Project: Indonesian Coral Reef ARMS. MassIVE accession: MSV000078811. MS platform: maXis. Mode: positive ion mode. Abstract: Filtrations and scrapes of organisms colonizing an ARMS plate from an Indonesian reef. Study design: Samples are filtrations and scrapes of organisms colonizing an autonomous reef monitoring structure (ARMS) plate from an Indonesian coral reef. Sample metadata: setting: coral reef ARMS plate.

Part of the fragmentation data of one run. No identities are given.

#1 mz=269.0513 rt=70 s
peak_mz;intensity %
248.9574;43
246.9922;26
246.7201;10
235.1633;39
228.9811;56
213.9252;53
213.0004;50
198.9683;52
197.0163;51
196.0202;20
195.0145;91
190.9429;19
188.9240;36
187.1936;28
181.9158;16
180.9480;44
177.0050;100
172.0300;40
166.9772;37
162.9346;92
152.9517;42
149.0099;39
134.9966;46
131.0010;67
113.0925;61
98.9833;33
59.0086;27

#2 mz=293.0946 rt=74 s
peak_mz;intensity %
277.9138;40
255.8760;14
246.9265;38
242.9642;45
192.0501;36
169.1342;11
169.0954;38
145.1067;41
136.9205;45
132.0626;100
131.0051;22
114.0533;38
105.0659;40
102.0522;44

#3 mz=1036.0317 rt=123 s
peak_mz;intensity %
949.6331;34
949.3080;19
945.2099;14
945.0088;34
944.9974;26
944.6776;9
943.9960;100
927.0387;11
926.7357;6
926.6691;20
903.0170;7
900.8771;7
900.4888;29
858.5535;23
830.5421;15
820.2324;34
770.2738;4
115.0337;66

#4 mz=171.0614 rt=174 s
peak_mz;intensity %
137.9656;30
134.9394;30
120.9344;27
118.9227;41
116.9314;100
100.9512;22
90.9019;36

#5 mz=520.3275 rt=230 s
peak_mz;intensity %
448.8936;27
430.9026;10
410.3270;5
407.8271;8
400.8992;12
396.9279;13
391.1046;18
385.8440;14
380.9569;15
353.9193;20
302.8780;17
283.1811;14
279.1895;19
270.8947;23
240.8778;12
225.1184;18
195.1268;24
178.1223;24
177.1129;20
149.1213;18
135.0984;18
133.0828;100
132.8775;14
90.0634;20

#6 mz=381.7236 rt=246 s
peak_mz;intensity %
380.1807;28
379.1878;22
339.8671;29
339.2106;30
336.8576;33
333.1709;28
331.2120;29
327.9132;20
327.3548;32
306.9480;34
299.9583;30
293.1446;48
290.1433;49
286.9484;35
285.0298;34
276.1947;34
272.9692;39
263.0705;21
262.7736;21
238.9881;25
237.1885;22
235.9976;47
222.9231;27
199.0920;37
195.1770;42
185.1164;24
183.1510;100
177.1028;27
176.9518;32
166.9825;43
160.1206;30
156.1387;32
154.1233;36
140.9746;20
139.0740;47
114.0322;20

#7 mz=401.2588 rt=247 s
peak_mz;intensity %
401.2581;44
384.1765;55
384.0009;44
357.8469;51
356.9100;44
351.2137;41
339.2727;34
338.1335;34
326.9442;49
310.2309;38
307.8586;61
306.9966;47
305.1477;41
297.9313;55
293.1342;58
284.8986;49
278.9834;40
272.9460;39
265.0141;68
262.0319;48
260.9537;38
243.8742;39
239.1480;38
235.8874;53
234.8950;36
221.1373;60
205.1276;45
178.1212;59
177.1122;100
155.0996;64
155.0760;44
144.0825;72
134.0871;38
133.0841;95
124.0805;52
102.0660;54

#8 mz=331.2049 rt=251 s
peak_mz;intensity %
331.2079;100
329.1905;15
328.7935;21
313.3839;16
312.3348;16
307.8836;10
273.9734;24
254.9700;22
246.9427;18
232.1731;5
213.1491;13
205.0278;18
204.8996;15
197.0865;23
174.9903;17
134.1035;18
133.8800;8
101.0616;20
83.0236;17
79.9337;21

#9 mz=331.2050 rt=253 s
peak_mz;intensity %
331.2084;100
329.1906;24
326.2038;15
295.9185;19
267.1313;23
258.9357;9
236.9895;7
232.9350;27
227.0521;28
225.9438;29
201.0799;15
198.9687;21
195.0688;16
190.9185;27
190.8498;31
186.0547;25
184.9379;8
176.9308;21
173.1259;33
164.9110;18
131.0054;32

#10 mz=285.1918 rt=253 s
peak_mz;intensity %
285.1924;71
269.1683;29
268.1681;30
244.9357;44
241.1811;21
240.1714;100
234.9442;35
227.1181;30
224.9397;22
224.1484;21
212.1466;29
208.9968;29
203.0519;24
197.1145;27
196.1544;8
191.9292;49
186.1261;42
185.1155;99
184.9921;9
184.9000;30
184.1078;71
183.1019;69
182.9296;33
178.9592;29
178.0790;28
172.1061;44
168.9172;23
168.0776;34
151.1139;54
148.9563;30
130.9995;74
110.9735;27
68.9775;44

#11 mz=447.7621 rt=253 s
peak_mz;intensity %
431.2258;56
429.3019;30
423.8305;57
423.1956;65
412.4796;44
412.2936;32
410.2069;32
409.8563;42
405.2115;40
400.9080;40
381.3968;38
374.9010;59
356.9406;35
352.3379;51
347.9729;54
336.9822;62
329.1329;52
304.8284;51
302.9375;27
296.9569;32
280.9720;43
279.2233;36
275.0913;51
266.1823;33
232.0033;43
222.9263;60
202.9810;63
178.1162;60
177.1148;58
175.0324;48
143.0573;57
133.9698;41
133.0821;100

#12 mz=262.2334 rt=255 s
peak_mz;intensity %
244.2257;21
236.9402;29
228.9482;32
228.0547;20
218.9382;27
212.9890;23
201.2123;35
200.1967;100
198.9264;33
190.9651;28
190.1628;21
181.9240;22
178.9027;25
172.9922;23
171.0657;26
162.9207;26
162.1292;29
156.1710;27
146.1132;31
143.9464;26
141.0195;23
136.9190;29
134.9944;27
134.9598;25
133.9743;28
133.0176;32
132.9993;35
132.0072;23
131.0004;29
127.0759;21
123.0584;22
117.0121;24
114.0896;31
112.9911;33
98.1042;22
93.0706;20

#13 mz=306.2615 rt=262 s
peak_mz;intensity %
306.2607;21
288.2511;13
272.8836;11
247.7217;16
245.8988;19
245.2316;12
244.2261;100
235.0048;17
234.9514;32
227.8833;15
220.1384;17
218.1320;12
216.1991;20
214.9454;18
209.0598;17
201.2033;16
200.2020;34
184.9864;20
183.9537;23
182.9751;14
182.1925;22
180.9454;12
159.1147;12
156.1734;15
148.1241;22
146.1130;20
144.0777;16
143.0309;16
135.9697;14
135.0222;24
134.1678;13
133.9742;12
132.1000;19
127.8848;16
99.0804;15
87.0017;21

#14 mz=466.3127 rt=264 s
peak_mz;intensity %
464.3401;38
431.2868;25
412.2813;37
394.2794;27
389.8577;32
359.2675;30
355.9328;36
355.2621;31
348.8489;25
344.2509;43
337.2498;35
328.9661;26
321.8607;31
320.2399;53
319.2408;100
306.1252;31
302.1855;28
291.2017;28
279.2126;25
274.8828;30
267.1112;31
230.1633;38
227.1746;29
225.1691;36
199.1536;33
198.1073;26
189.1183;25
185.1433;24
173.1308;38
166.9412;25
158.0800;27
152.1036;25
147.1156;48
146.1058;33
146.0192;28
138.0968;39

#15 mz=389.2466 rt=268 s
peak_mz;intensity %
389.2467;100
387.2376;15
387.2102;15
372.8201;3
363.0431;5
358.7289;7
355.1941;7
351.9680;7
346.9007;8
335.9197;9
335.1832;8
332.8334;7
327.8810;9
325.8910;7
298.9081;10
286.9452;7
270.9213;10
256.1599;7
252.1461;9
235.1088;11
223.1522;5
221.0994;5
215.0945;5
209.0629;6
200.9218;8
175.0798;12
158.8990;10
153.0923;8
152.9864;8
149.0234;9
147.0772;8

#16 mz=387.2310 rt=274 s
peak_mz;intensity %
387.2329;100
385.3012;20
384.3173;18
369.2239;23
365.8965;17
346.8783;12
344.1258;21
343.1702;28
325.0793;22
323.1444;15
310.1541;23
302.8818;18
299.1489;22
298.1240;24
296.9532;13
295.1553;16
293.1754;20
288.7010;24
283.0709;18
280.9051;21
277.3405;16
273.9732;21
266.7539;19
264.9819;30
258.9604;30
257.0302;22
256.9504;16
252.9019;21
245.1474;28
241.1160;26
224.0330;25
215.9476;20
215.1090;21
207.0159;24
169.0853;26
133.9467;36

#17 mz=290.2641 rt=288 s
peak_mz;intensity %
288.1396;5
268.9425;21
255.2048;32
242.7720;15
242.2451;24
234.9407;21
234.0020;34
229.2252;32
228.9511;22
228.2335;100
226.9048;23
216.9371;20
202.9466;32
200.8961;8
198.9206;30
191.9950;26
191.9343;49
184.1994;29
183.9644;46
171.9022;10
166.9772;26
151.0084;22
149.1286;39
149.0095;25
146.1144;41
140.1062;24
138.9753;21
132.9912;28
131.0018;24
121.0070;21
115.9509;24
90.9572;31
90.0766;37

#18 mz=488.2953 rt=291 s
peak_mz;intensity %
488.2903;100
485.7954;21
485.2911;28
484.5591;20
472.3044;20
470.2933;29
428.8395;25
417.2016;20
414.2554;23
413.2746;38
401.2223;24
396.4802;35
396.1196;23
381.9522;34
372.8773;29
354.0131;21
333.1563;24
324.9571;37
321.0295;23
316.0316;29
307.2757;21
304.8974;30
303.9459;22
298.9388;21
296.0174;31
272.9789;25
268.9263;34
261.8838;35
261.1017;32
254.9474;30
240.9088;27
220.9276;31
197.1142;23
190.1929;26
167.0622;32
139.0810;25

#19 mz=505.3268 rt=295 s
peak_mz;intensity %
505.3299;100
503.3319;25
503.3007;22
480.7684;22
445.2497;22
433.2702;16
424.2564;18
415.5084;26
414.2638;9
406.8394;24
397.9045;22
396.9205;18
390.4204;24
379.9325;27
376.9202;25
373.9622;35
370.8779;23
367.2226;18
360.4196;18
339.4014;25
332.1365;23
320.9193;5
315.9469;30
308.8864;25
307.1469;24
302.9753;11
301.1425;22
277.2212;23
266.1723;22
239.0498;24
236.1628;19
137.1350;31
122.0625;12
97.0838;21

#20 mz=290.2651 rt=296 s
peak_mz;intensity %
272.2554;12
252.9682;12
248.9795;11
242.9179;10
235.9394;11
231.9303;16
230.2420;9
229.2339;26
228.2313;100
217.1777;13
216.9309;9
215.0797;10
198.0654;12
191.1549;12
190.1563;25
184.9485;14
184.2130;12
180.0149;10
178.0416;8
166.9542;12
162.9588;12
160.1293;15
158.1171;10
152.9986;10
150.1122;10
149.0946;12
149.0169;11
146.1132;12
134.1010;14
134.0295;16
132.0987;11
130.9301;15
123.1423;15
109.0985;10
103.0864;14
102.0893;12

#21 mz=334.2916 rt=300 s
peak_mz;intensity %
334.2925;43
330.8670;15
316.2812;17
305.1295;11
280.9442;16
276.9009;11
275.1166;14
273.2581;36
273.1361;17
272.3013;12
272.2537;90
260.1114;13
242.2477;14
230.2263;14
229.2368;16
228.2290;100
228.0871;12
214.9828;17
212.0976;18
207.8724;11
191.1378;15
187.0544;12
185.2079;10
184.2019;33
181.0440;12
176.1209;18
171.1146;17
151.0741;14
146.1204;31
134.0960;17
132.1000;23
132.0106;11
114.0234;14
105.0658;10
102.0963;14
74.0372;16

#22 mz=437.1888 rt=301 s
peak_mz;intensity %
437.1928;100
435.2455;19
393.3196;24
388.9857;17
379.1603;18
377.1863;17
361.8071;25
354.9947;26
325.9191;16
324.0032;19
322.9722;28
318.1224;17
314.8507;16
313.2000;16
305.9407;19
303.1169;16
301.8327;15
300.8031;28
295.1378;14
288.1529;18
283.0169;16
279.9248;34
278.1627;19
267.1177;21
261.9319;22
259.0889;15
257.0362;19
238.0872;24
231.0942;22
214.1144;17
209.0654;12
195.0905;25
190.9676;32
184.0886;20
142.9379;18
133.0818;21

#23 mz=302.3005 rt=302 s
peak_mz;intensity %
300.2319;26
300.1481;25
285.2921;58
284.3113;51
284.2878;59
272.8805;34
269.1975;23
254.2838;41
254.1949;24
253.1108;35
243.1539;28
241.2675;43
241.2335;32
239.9399;25
231.1036;32
213.1576;50
212.9310;32
210.9694;38
209.0369;34
208.8384;22
205.1245;27
191.1605;25
178.0550;33
169.9326;38
166.9620;29
164.9723;31
157.0653;25
156.9780;32
153.0356;28
141.0928;38
137.0884;36
129.0173;40
106.0837;100
102.0886;73
102.0644;36
77.9531;46

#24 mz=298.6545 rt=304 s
peak_mz;intensity %
296.2554;58
284.3111;37
284.2876;59
270.9166;69
264.8878;41
253.1328;100
250.9715;60
248.0383;48
241.0015;36
240.2353;43
235.0689;48
232.9255;47
226.9619;38
224.0478;47
222.9736;45
222.1358;59
213.1662;50
211.1311;62
205.1329;50
197.0210;42
162.9969;37
142.1207;41
139.0927;69
136.9323;48
134.0503;57
123.1246;51
123.0628;67
121.0968;43
106.0906;59
101.0555;56

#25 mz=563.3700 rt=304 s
peak_mz;intensity %
563.3739;100
560.3232;19
557.1946;19
521.3195;28
504.2519;27
487.1740;24
482.8520;18
480.8423;27
463.2646;18
454.5411;25
449.5435;21
434.0444;44
424.7729;23
419.2979;22
410.8596;28
402.7946;22
401.0987;20
398.9968;35
396.8369;17
389.8148;26
386.9553;22
376.8350;22
367.3979;27
366.8372;21
340.1129;18
335.1501;18
288.9206;27
271.1406;19
267.1537;30
266.1169;20
208.0739;19
203.0459;26
201.1530;19
199.0807;26
193.0583;33
102.0664;33

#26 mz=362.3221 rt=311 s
peak_mz;intensity %
362.3222;21
360.1240;16
346.2623;17
307.0135;14
301.2870;23
300.2877;100
298.9107;14
280.8810;5
274.1570;19
268.9585;14
260.1725;23
257.2561;16
256.2622;31
256.1942;9
252.9012;15
250.1802;14
242.9454;17
238.2497;17
237.1880;6
237.1144;18
235.1295;24
224.9091;22
216.9456;20
201.0171;12
200.1433;6
198.9905;16
198.9680;25
193.9910;21
179.1051;16
171.0132;12
167.0799;7
163.0322;15
146.1201;21
132.0939;14
131.0007;20

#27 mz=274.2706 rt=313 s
peak_mz;intensity %
274.2714;100
259.1241;17
258.2634;17
257.2682;29
256.2589;42
251.1005;17
238.0780;24
234.9501;22
232.9527;15
230.2355;17
228.1356;15
228.0935;19
226.9227;17
216.9370;17
213.2329;15
182.0580;14
181.9399;16
177.1264;18
176.0842;15
174.8978;14
173.1046;17
171.9856;21
170.9431;15
158.9313;22
145.1019;14
134.9365;15
131.0006;34
123.0781;14
121.0945;15
118.9707;20
108.0821;19
107.0047;15
106.0855;29
102.0918;14
90.0879;19
88.0742;15

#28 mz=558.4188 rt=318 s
peak_mz;intensity %
556.2796;34
555.2896;29
491.2202;33
477.8536;26
459.9255;32
458.2623;28
443.3957;35
431.0646;31
428.8443;27
426.9298;35
414.9126;27
406.8558;36
403.8925;30
402.9350;26
393.7470;26
371.1504;39
370.8782;25
333.4002;36
333.2076;26
328.8838;28
327.2759;30
312.9366;35
305.1690;28
291.1854;28
290.9579;34
288.9278;29
286.3152;26
277.1385;33
251.1768;28
250.1758;48
233.1720;45
231.1704;28
193.0862;32
175.1298;25
175.1009;35
117.0895;100

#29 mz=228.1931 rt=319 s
peak_mz;intensity %
201.0428;28
187.1038;27
185.9784;30
185.1149;23
184.1075;21
183.0977;22
183.0693;28
182.0930;24
178.9030;32
174.9847;57
172.1084;33
171.0999;100
170.0855;19
158.0994;25
158.0369;27
156.0802;32
149.0095;25
148.9390;6
146.9153;14
145.0996;22
144.0036;26
140.9602;23
138.1038;32
136.0045;32
132.9991;28
120.9544;30
119.9714;8
115.0525;39
113.0206;14
112.9994;41
109.0959;30
108.0780;30
105.0701;35
93.0667;20
90.9666;16

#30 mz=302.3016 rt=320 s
peak_mz;intensity %
302.2990;100
300.0955;14
293.1813;13
285.3013;23
284.3205;13
284.2877;35
270.9106;20
258.2822;13
251.1853;17
247.0262;15
245.2152;16
241.2575;12
240.2334;18
238.1237;15
237.0959;17
235.1630;13
209.9552;18
207.1127;14
204.1789;16
203.9142;12
187.1252;16
178.9825;12
177.0414;15
175.1006;14
173.0572;13
166.9795;13
161.9690;23
160.9751;17
153.9821;13
145.0466;13
145.0082;13
137.0950;12
133.0356;16
106.0832;18
102.0927;14
94.0947;14

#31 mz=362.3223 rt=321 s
peak_mz;intensity %
362.3188;48
344.1728;19
308.8716;12
307.2018;10
303.1858;16
303.1546;14
301.2891;16
300.7820;12
300.2879;100
282.9294;20
272.9389;10
270.2558;14
267.1856;13
266.9059;20
259.1590;10
257.2560;19
256.2595;62
250.1360;13
249.0826;16
240.9268;14
213.2297;14
212.2455;18
212.1064;21
201.0763;18
199.0971;20
196.9629;20
196.0282;12
194.1434;16
187.0599;7
163.1109;20
146.1146;42
136.9226;15
132.0978;21
121.0593;20
102.0882;19
84.8742;16

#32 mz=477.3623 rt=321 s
peak_mz;intensity %
475.3178;15
475.2849;14
426.7843;17
426.2828;18
416.9731;13
365.9373;15
364.9252;13
346.9230;21
339.8809;22
328.1827;14
322.9038;18
316.9515;16
311.1389;13
302.8705;13
296.2531;17
291.1639;17
286.1053;15
285.8798;15
275.1068;18
269.9221;18
268.1371;23
265.0654;19
257.0645;14
251.1693;34
251.1223;13
250.1766;100
247.1393;14
230.2475;17
227.0993;14
221.0424;13
220.0434;13
194.1185;18
164.9360;13
164.9181;14
140.1389;13
123.0537;19

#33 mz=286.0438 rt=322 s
peak_mz;intensity %
284.3287;22
284.2940;28
272.1999;28
266.0712;23
253.0755;29
248.9981;29
245.1656;30
244.9397;26
242.8990;23
241.2330;20
240.2294;19
237.0962;26
234.9435;32
227.0875;39
226.9316;26
226.2725;27
219.0881;23
206.9612;37
202.8472;27
193.9939;100
173.1307;26
171.0394;35
167.0286;32
164.9822;37
163.9663;30
161.0308;28
157.0076;46
149.0111;52
145.1019;32
137.1301;32
130.9988;81
125.1001;19
123.1200;28
121.0967;33
112.9951;26
111.0424;24

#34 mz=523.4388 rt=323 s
peak_mz;intensity %
521.2735;19
465.0435;15
431.8862;15
430.9189;22
411.2425;16
409.3919;16
397.1924;17
394.8644;23
391.9707;18
391.1988;17
379.9318;21
379.1795;15
376.9118;15
328.9118;18
318.8570;17
297.2587;44
296.2540;100
296.1918;16
295.1821;15
295.1412;14
294.1811;16
293.1237;19
291.9629;23
285.1638;30
279.1992;20
277.1478;17
275.0345;20
266.9810;17
251.1788;16
250.1731;88
239.1694;24
229.8161;15
211.1309;14
169.1212;26
166.1731;15
157.0126;19

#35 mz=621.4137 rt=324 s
peak_mz;intensity %
621.4183;100
619.4631;38
618.5668;21
600.4746;16
549.2963;30
548.8486;20
548.3498;20
514.9445;23
483.7615;21
474.7986;16
462.8485;22
453.0524;27
452.3833;24
451.8543;19
441.3767;25
438.2004;40
437.1828;29
434.9483;26
428.2951;24
419.8845;27
407.2001;17
377.2287;17
374.9861;26
370.8849;28
349.1202;16
340.9719;27
322.1249;28
305.8466;22
300.8928;24
296.2559;59
255.0837;35
250.1709;24
206.0488;26
185.0051;31
153.0919;23
129.0985;33

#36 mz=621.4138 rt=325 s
peak_mz;intensity %
621.4092;100
606.6154;21
592.8121;22
587.2281;22
578.0139;20
535.2801;28
520.9139;20
510.8826;24
510.1541;34
494.8113;26
482.9996;18
476.8213;19
472.8269;26
457.0897;32
428.9787;36
421.9122;29
395.2042;25
387.9377;34
373.3494;29
359.2594;19
359.0595;24
350.2178;21
345.1409;25
340.2816;32
335.1056;30
321.2500;23
315.9071;19
298.2571;32
288.9132;19
281.1212;24
267.8399;28
240.0996;22
193.0484;25
166.0908;36
132.9851;20
123.0426;30

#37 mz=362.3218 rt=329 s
peak_mz;intensity %
362.3232;46
344.3009;9
333.2556;12
314.1732;7
313.2249;13
304.2305;7
302.2950;11
301.2888;58
300.2862;100
299.9824;9
282.9904;14
272.1542;11
267.1895;11
265.9968;12
257.2647;28
256.2603;87
244.2381;11
238.2463;8
226.9768;10
224.9991;7
202.9523;10
193.0832;9
191.9454;12
172.9817;14
168.9454;11
163.9792;10
146.1108;9
135.0013;8
132.8937;10
132.1015;39
131.0054;10
121.1056;11
118.0607;9
109.1006;10
105.0334;10
102.0925;9

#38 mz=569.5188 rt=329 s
peak_mz;intensity %
521.8514;10
477.0571;19
455.9680;12
438.3467;11
412.7903;11
412.0910;15
411.9213;14
405.3792;14
385.4377;13
378.3355;11
374.1776;12
340.2896;11
338.2215;14
335.1902;13
335.1428;12
334.9388;10
300.8379;10
297.2616;17
297.2000;10
296.2521;100
295.1380;12
293.1718;10
288.9341;12
281.1685;12
275.2692;11
274.2696;13
270.9439;13
230.2503;17
226.9529;10
206.9614;18
165.0847;10
158.9628;11
135.0060;10
128.9562;11
117.0917;14
115.0354;11

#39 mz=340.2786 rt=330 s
peak_mz;intensity %
340.2826;95
315.9821;13
298.3128;10
297.2584;16
296.2538;11
296.2058;11
287.3159;13
278.3289;5
271.0882;13
268.1566;7
267.1700;14
265.0887;8
263.1350;9
260.9313;9
256.2616;15
252.9239;17
242.7908;9
240.2307;100
236.9862;11
233.1109;17
230.2450;15
226.9709;11
220.8270;8
201.9413;15
194.9164;15
173.0917;14
162.9131;11
158.9014;9
154.9992;18
144.0921;16
140.9651;14
137.1350;12
131.0075;9
130.1682;20
109.1006;16

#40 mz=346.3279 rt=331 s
peak_mz;intensity %
346.3268;26
344.2549;11
329.3152;15
329.0638;19
327.1819;13
287.0630;11
285.2940;9
284.3003;100
284.0762;19
283.0573;4
261.9579;20
256.9407;10
256.2744;10
254.2456;16
253.1708;15
247.9505;15
243.0327;18
241.2403;19
240.2702;15
240.2390;15
240.1094;8
235.1025;16
215.9299;14
190.9706;17
167.0751;15
149.0145;12
136.0347;18
135.9512;8
131.0007;16
118.0607;13
110.9754;15
102.1066;11
102.0912;31
